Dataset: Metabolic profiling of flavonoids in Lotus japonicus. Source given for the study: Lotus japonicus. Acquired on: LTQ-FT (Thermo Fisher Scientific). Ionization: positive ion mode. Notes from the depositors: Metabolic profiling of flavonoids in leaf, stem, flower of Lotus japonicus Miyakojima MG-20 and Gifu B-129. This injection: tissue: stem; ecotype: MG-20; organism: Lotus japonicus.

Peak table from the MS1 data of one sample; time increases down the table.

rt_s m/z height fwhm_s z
1856 463.0600 2.1e4 16 1
1856 375.1213 1.8e4 7 1
1856 308.0005 1.5e4 16 1
1856 448.0900 1.2e4 13 -
1856 736.2381 1.1e4 7 2
1856 422.2384 1.0e4 9 -
1856 451.0343 8.1e3 13 -
1857 757.2182 1.7e4 8 1
1857 1119.7242 1.4e4 132 -
1857 458.0811 1.1e4 13 -
1857 383.5984 1.1e4 10 -
1858 763.3358 8.8e3 8 -
1858 304.6410 8.7e3 34 -
1858 778.2373 8.3e3 8 1
1858 819.9859 7.4e3 14 -
1858 566.2223 7.3e3 6 2
1859 906.2635 7.6e3 5 -
1860 249.2058 2.2e4 47 -
1860 879.2162 1.0e4 7 -
1860 803.2669 1.0e4 8 1
1861 406.2434 2.7e4 18 1
1861 857.2338 2.4e4 9 1
1861 730.2912 9.2e3 10 1
1864 760.2865 1.9e4 9 1
1864 363.6008 1.6e4 8 2
1864 411.1988 1.5e4 20 -
1864 725.2493 1.1e4 8 -
1864 765.2423 7.8e3 11 -
1864 497.1357 7.6e3 20 -
1865 433.1128 2.7e4 11 -
1865 1475.3881 1.2e4 6 1
1867 835.1262 1.0e4 7 -
1868 865.2365 1.6e4 9 1
1870 308.0004 1.4e4 6 1
1873 235.1803 1.8e4 18 -
1875 308.0004 1.6e4 11 -
1875 309.9974 1.5e4 12 -
1876 434.1654 1.4e4 9 1
1878 451.1208 1.1e4 9 -
1878 958.3171 8.2e3 9 1
1879 271.1878 2.4e4 34 -
1879 446.1655 2.2e4 9 1
1879 609.1445 2.1e4 9 1
1883 304.6407 9.2e3 40 -
1883 392.0741 9.2e3 10 -
1889 633.1422 2.7e4 8 1
1889 309.9975 1.5e4 13 -
1889 757.2180 1.1e4 15 1
1889 305.5805 8.1e3 7 2
1891 235.1803 2.2e4 29 1
1891 924.2758 1.7e4 8 1
1891 308.0004 1.5e4 11 -
1892 865.2363 1.9e4 9 1
1892 249.2058 1.9e4 14 -
1893 309.9975 1.6e4 12 1
1893 345.1441 1.4e4 5 -
1895 473.1053 8.0e3 11 -
1896 579.1704 1.1e4 7 1
1896 451.1234 7.9e3 5 -
1896 363.1548 7.9e3 10 -
1900 271.1878 2.3e4 17 -
1901 602.0843 1.2e4 10 1
1901 480.1606 8.3e3 6 -
1902 510.1789 2.7e4 8 1
1902 806.3284 8.6e3 8 -
1903 557.1973 3.1e4 11 1
1903 779.2360 1.0e4 8 1
1903 540.1708 8.5e3 11 1
1903 305.5832 7.3e3 8 -
1904 774.2809 2.2e4 9 1
1904 562.1528 1.4e4 9 1
1904 465.1029 1.1e4 7 -
1904 739.2439 9.4e3 8 -
1905 672.2494 1.5e4 9 1
1905 677.2049 8.7e3 8 -
1906 304.6406 8.4e3 79 -
1907 727.2076 1.7e4 9 1
1910 540.6120 1.3e4 11 -
1911 378.0350 2.8e4 40 -
1911 235.1803 1.7e4 6 -
1912 305.5805 3.0e4 9 2
1912 1243.2937 1.5e4 7 1
1912 305.5780 1.3e4 10 2
1912 449.1077 1.2e4 10 1
1912 719.0790 1.0e4 9 -
1912 683.2919 7.5e3 8 -
1912 308.0004 1.4e4 7 -
1916 309.9975 1.6e4 14 1
1916 434.2740 8.8e3 9 2
1917 718.2912 1.9e4 12 1
1917 723.2464 1.3e4 11 1
1918 719.2152 1.7e4 9 1
1918 683.2542 1.0e4 6 -
1918 411.1397 9.4e3 9 1
1921 799.2285 1.5e4 8 1
1921 482.1842 7.3e3 9 -
1924 249.2059 2.0e4 30 1
1924 415.1234 1.3e4 10 1
1927 378.0350 2.7e4 13 -
1929 309.9975 1.6e4 12 -
1930 557.1974 2.4e4 9 1
1930 562.1528 1.1e4 9 1
1930 602.0841 1.0e4 9 1
1930 378.1181 7.4e3 7 -
1935 271.1878 2.5e4 46 -
1935 857.2698 1.1e4 8 1
1935 779.1999 8.6e3 7 -
1939 308.0004 1.5e4 27 -
1939 363.1548 1.5e4 6 1
1939 345.1443 8.1e3 8 -
1940 235.1803 2.1e4 13 -
1941 309.9974 1.4e4 5 -
1942 475.2171 1.3e4 10 1
1942 480.1607 9.1e3 17 1
1944 1065.3065 1.8e4 10 1
1947 774.2806 1.3e4 7 1
1950 271.1877 2.6e4 7 -
1950 249.2059 1.9e4 23 -
1952 378.0350 3.0e4 41 1
1952 309.9975 1.6e4 23 -
1953 235.1803 2.0e4 15 -
1954 721.2332 2.3e4 9 1
1954 923.2781 1.8e4 8 1
1954 589.1913 1.2e4 9 1
1954 844.2862 9.0e3 7 1
1955 603.2392 8.6e3 17 1
1957 784.2651 2.1e4 8 1
1957 308.0004 1.4e4 6 -
1957 649.2673 7.5e3 8 -
1958 271.1878 2.2e4 13 -
1958 644.3119 7.5e3 8 -
1960 642.2389 1.3e4 9 1
1961 492.2439 1.1e4 9 -
1962 376.0379 3.0e4 44 -
1962 497.1992 9.2e3 9 -
1962 859.1626 7.6e3 8 -
1963 819.2311 1.0e4 8 1
1963 514.2181 9.3e3 8 1
1963 457.2066 9.3e3 9 -
1963 931.3444 8.0e3 9 1
1964 562.2127 8.9e3 11 1
1965 593.1205 1.4e4 10 1
1967 531.2070 1.5e4 10 1
1968 553.1889 2.3e4 10 1
1968 922.2603 2.3e4 9 1
1968 944.2417 7.8e3 9 1
1968 679.2568 7.7e3 7 -
1969 658.2338 1.2e4 8 1
1970 309.9975 1.6e4 11 -
1970 816.2919 1.3e4 8 1
1970 551.2121 1.3e4 8 1
1970 677.1413 7.3e3 8 1
1971 586.2491 2.7e4 8 1
1971 591.2045 1.8e4 8 1
1973 271.1877 2.1e4 9 1
1974 540.9466 9.8e3 9 3
1975 918.3224 1.0e4 8 1
1975 494.1477 9.1e3 10 -
1976 568.2022 1.4e4 8 1
1977 590.1839 7.8e3 8 -
1978 914.2548 2.1e4 8 1
1981 271.1877 2.5e4 5 -
1981 235.1803 2.1e4 26 -
1981 249.2058 2.0e4 20 -
1982 757.2181 1.7e4 9 1
1982 550.2127 1.2e4 9 -
1983 555.1681 1.0e4 8 -
1984 668.2759 1.4e4 7 -
1985 340.6386 1.8e4 6 2
1985 475.1446 1.8e4 10 1
1985 784.2163 1.4e4 8 1
1985 703.2582 1.2e4 9 1
1985 920.3178 1.0e4 7 1
1985 340.6353 8.7e3 8 2
1986 467.1159 2.6e4 11 1
1986 697.1974 2.6e4 8 1
1986 1125.4031 9.1e3 6 1
1986 555.0497 7.8e3 11 -
1987 1275.4343 1.5e4 7 1
1987 553.0528 1.3e4 10 -
1988 614.1391 2.9e4 10 2
1988 744.2707 2.1e4 10 1
1988 709.2338 2.0e4 10 1
1988 622.1254 1.8e4 10 2
1988 1061.2737 1.8e4 9 1
1988 445.1271 1.2e4 10 -
1988 1093.2110 1.1e4 7 1
1988 308.5744 1.1e4 13 2
1988 815.9909 9.4e3 10 -
1988 699.2872 9.1e3 11 -
1988 539.1232 8.8e3 8 -
1988 340.6413 8.0e3 6 -
1988 817.9880 7.5e3 12 -
1989 376.0380 3.2e4 31 -
1989 674.1303 2.0e4 14 1
1989 911.2178 1.8e4 9 2
1989 1101.2058 1.7e4 7 1
1989 627.1200 1.6e4 7 2
1989 672.1328 1.5e4 14 1
1989 812.9901 1.2e4 12 -
1989 707.0797 1.1e4 12 -
1989 836.2023 9.1e3 5 2
1990 1243.2421 3.0e4 8 1
1990 1206.3500 1.8e4 8 1
1990 605.6540 1.6e4 8 2
1990 1189.3229 1.5e4 8 1
1990 1203.4387 1.2e4 11 1
1990 606.1555 7.7e3 8 2
1991 271.1878 2.7e4 11 -
1991 298.0830 2.4e4 9 2
1992 564.1710 3.0e4 9 1
1992 697.1608 2.5e4 10 1
1992 619.1538 9.7e3 11 -
1993 380.0321 1.2e4 99 -
1993 358.0864 9.8e3 10 2
1993 679.1180 8.1e3 12 -
1994 693.0558 1.1e4 13 1
1995 718.2736 1.6e4 20 -
1996 271.1877 2.4e4 4 -
1996 309.9975 1.9e4 29 -
1996 642.2390 1.5e4 11 1
1996 352.1593 1.2e4 5 -
1996 647.1942 1.1e4 8 -
1996 540.1897 1.0e4 9 -
1996 607.2017 9.8e3 9 1
1997 786.3015 1.3e4 12 1
1997 718.2906 9.8e3 7 1
1997 751.2651 7.8e3 7 -
1998 562.2128 1.4e4 9 1
1999 438.0735 8.3e3 9 -
2000 249.2059 2.2e4 26 1
2001 352.1601 1.7e4 8 1
2001 714.2597 1.2e4 10 1
2002 271.1878 2.6e4 6 -
2002 658.2338 9.2e3 7 1
2003 235.1803 2.1e4 26 -
2003 357.1156 7.5e3 12 -
2004 589.1912 2.4e4 8 1
2005 791.2361 1.8e4 7 1
2006 378.0349 2.8e4 10 -
2006 271.1877 2.2e4 9 1
2006 746.2860 1.2e4 10 1
2006 378.1294 7.9e3 17 -
2007 665.1709 1.5e4 8 1
2007 355.0266 7.6e3 12 -
2008 252.0865 1.2e4 7 1
2008 480.1684 7.6e3 11 -
2012 376.0379 3.2e4 5 -
2012 862.2966 9.8e3 8 -
2013 309.9975 1.4e4 12 -
2015 681.2761 2.0e4 9 1
2015 727.1712 1.7e4 7 1
2017 615.2392 9.0e3 10 1
2018 249.2058 2.1e4 12 -
2019 380.0320 1.0e4 25 -
2019 304.6405 9.0e3 63 -
2020 352.1601 1.3e4 10 -
2023 970.3175 8.4e3 8 1
2024 714.2597 9.8e3 7 1
2024 679.2226 9.7e3 9 1
2024 992.2991 7.5e3 7 -
2024 555.2181 7.5e3 9 -
2026 271.1878 2.5e4 7 -
2026 249.2058 2.0e4 6 -
2030 786.3020 1.4e4 11 -
2030 668.2755 1.0e4 8 1
2032 271.1877 2.5e4 5 -
2032 309.9976 1.6e4 30 -
2033 308.0005 1.7e4 96 -
2033 358.0866 9.3e3 15 -
2034 672.1330 2.5e4 11 -
2034 617.1343 2.4e4 17 -
2034 705.0813 2.1e4 18 1
2034 676.1278 2.1e4 10 -
2034 627.6206 2.0e4 10 2
2034 704.0879 1.1e4 17 -
2034 695.0902 1.1e4 16 -
2034 679.1179 7.8e3 7 -
2034 953.1315 7.7e3 15 -
2034 1209.2998 2.9e4 10 -
2034 1203.4377 2.1e4 10 1
2034 287.0545 9.4e3 7 -
2034 1051.2280 8.8e3 12 -
2034 1254.1808 8.2e3 9 -
2036 1189.3229 3.0e4 10 -
2036 605.6540 2.8e4 12 2
2036 757.2186 2.2e4 7 1
2036 384.1865 1.5e4 10 -
2036 298.5849 1.2e4 9 2
2036 1206.3499 9.0e3 10 -
2036 983.2996 7.9e3 10 -
2037 433.1065 2.3e4 9 1
2037 812.9903 2.2e4 10 -
2037 480.9838 1.7e4 8 -
2037 1255.1814 1.1e4 11 1
2037 482.9812 1.0e4 11 -
2037 675.1337 9.9e3 11 -
2037 1210.3019 9.7e3 8 -
2037 216.5562 9.2e3 9 2
2037 619.1538 9.1e3 17 -
2037 623.1281 9.1e3 9 -
2037 287.0550 9.1e3 7 -
2037 216.5573 8.6e3 8 2
2038 626.6247 3.1e4 11 1
2038 1214.3139 2.8e4 11 1
2038 818.9816 2.5e4 12 1
2038 540.1897 2.2e4 10 -
2038 1209.8018 2.0e4 9 -
2038 605.6439 1.2e4 12 2
2038 478.9864 1.2e4 8 -
2038 308.5754 1.2e4 11 -
2038 889.1764 1.1e4 8 -
2038 627.1293 8.0e3 7 -
2039 625.6201 1.1e4 10 -
2039 633.1214 9.5e3 12 -
2040 235.1803 2.2e4 37 -
2040 1190.3265 1.7e4 10 -
2040 1207.3531 7.3e3 10 -
2041 271.1878 2.5e4 21 -
2041 308.5740 1.3e4 17 2
2041 577.0794 1.3e4 15 -
2041 820.7179 7.8e3 8 -
2041 308.5714 7.4e3 18 2
2042 807.2361 1.5e4 9 1
2042 707.0798 1.4e4 16 -
2042 695.0527 1.2e4 10 1
2042 510.1570 1.1e4 11 -
2042 819.2193 1.1e4 9 2
2043 579.0766 1.0e4 12 -
2045 693.0558 1.0e4 18 -
2046 609.2673 1.6e4 98 -
2046 518.1430 8.8e3 9 -
2048 540.9466 8.2e3 24 3
2049 586.2526 1.1e4 7 -
2050 376.0380 3.2e4 40 -
2050 309.9975 1.7e4 9 -
2050 460.1448 8.1e3 8 -
2051 304.6406 8.3e3 38 -
2053 880.3048 1.2e4 7 1
2053 739.2566 8.1e3 12 -
2060 235.1803 2.1e4 14 -
2060 586.2530 2.1e4 7 1
2060 655.1866 2.1e4 9 1
2060 647.1581 1.2e4 8 1
2060 380.0321 1.1e4 68 -
2060 321.1444 1.1e4 8 -
2060 605.2228 8.6e3 7 -
2061 628.1982 2.4e4 14 1
2062 308.0005 2.2e4 24 -
2062 739.1319 9.3e3 11 -
2063 1269.3833 2.9e4 9 1
2063 297.5832 2.4e4 10 2
2063 765.1577 2.0e4 9 1
2063 309.9976 1.9e4 15 1
2063 211.7459 1.3e4 8 3
2063 1229.3902 1.3e4 7 1
2063 366.6122 1.2e4 8 -
2063 297.5808 1.2e4 11 2
2063 337.6130 9.3e3 12 2
2063 1136.5318 9.1e3 9 2
2063 1309.3131 9.1e3 8 1
2063 311.1276 9.0e3 6 -
2063 223.4255 8.1e3 12 -
2063 318.1161 7.6e3 10 -
2064 1261.5161 2.0e4 11 1
2064 341.1383 1.6e4 10 1
2064 1162.4541 8.8e3 7 1
2064 998.8347 7.8e3 6 -
2065 503.1911 3.1e4 10 1
2065 317.6142 2.6e4 10 2
2065 297.5845 1.8e4 12 2
2065 672.2172 1.8e4 8 2
2065 335.1326 1.6e4 9 2
2065 753.1684 1.2e4 12 1
2065 764.1623 1.2e4 10 -
2065 737.1962 1.1e4 12 1
2065 211.7448 1.0e4 6 3
2065 211.7435 9.7e3 9 3
2065 680.2037 9.6e3 7 2
2065 593.0743 9.5e3 9 -
2065 691.1992 9.2e3 10 -
2065 643.1785 8.9e3 9 2
2065 1322.4439 8.7e3 7 1
2065 669.2691 8.1e3 7 -
2065 1147.4201 7.3e3 7 1
2066 495.1836 2.4e4 10 1
2066 1142.4636 1.5e4 7 1
2066 211.7465 1.3e4 7 3
2066 515.1735 1.2e4 9 -
2066 535.1152 1.1e4 8 -
2066 337.6145 1.1e4 13 2
2067 510.2179 2.0e4 9 1
2067 295.0923 1.7e4 11 -
2067 493.1915 1.6e4 9 1
2068 555.1050 9.1e3 9 -
2074 249.2059 2.1e4 66 1
2074 873.2649 1.3e4 9 1
2075 376.0379 3.1e4 21 -
2075 428.1662 1.9e4 9 -
2075 492.2438 1.8e4 9 1
